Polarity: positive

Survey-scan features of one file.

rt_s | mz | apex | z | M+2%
1703 | 407.279 | 1.4e6 | - | -
1706 | 447.347 | 3.4e6 | - | -
1706 | 391.342 | 1.6e6 | 1 | -
1712 | 145.285 | 1.4e6 | - | -
1716 | 438.379 | 1.2e7 | - | -
1716 | 377.326 | 4.0e6 | - | -
1716 | 399.308 | 1.9e6 | - | -
1716 | 395.356 | 1.6e6 | - | -
1716 | 408.368 | 1.3e6 | 1 | -
1719 | 350.326 | 3.5e6 | - | -
1719 | 420.319 | 1.5e6 | - | -
1719 | 239.225 | 1.3e6 | - | -
1719 | 355.282 | 1.3e6 | - | -
1722 | 279.159 | 2.6e6 | - | -
1728 | 463.131 | 5.7e6 | 1 | 20
1728 | 480.157 | 5.7e6 | - | -
1728 | 758.570 | 3.0e6 | - | -
1728 | 445.120 | 2.0e6 | - | -
1735 | 526.432 | 1.6e6 | - | -
1744 | 422.290 | 3.6e6 | 1 | -
1744 | 405.264 | 2.2e6 | 1 | -
1744 | 427.246 | 1.5e6 | - | -
1750 | 321.206 | 2.8e6 | - | -
1753 | 419.316 | 5.1e6 | - | -
1753 | 378.264 | 3.8e6 | 1 | -
1757 | 361.237 | 1.7e6 | 1 | -
1760 | 447.347 | 3.6e6 | - | -
1760 | 758.570 | 3.4e6 | - | -
1760 | 239.225 | 1.4e6 | - | -
1763 | 145.283 | 1.4e6 | - | -
1769 | 256.263 | 1.9e7 | 1 | -
1775 | 447.347 | 3.3e6 | - | -
1779 | 145.281 | 1.4e6 | - | -
1785 | 506.384 | 3.7e6 | 1 | -
1785 | 270.279 | 3.2e6 | 1 | -
1785 | 422.290 | 2.6e6 | - | -
1785 | 427.245 | 1.6e6 | - | -
1788 | 367.189 | 1.7e6 | - | -
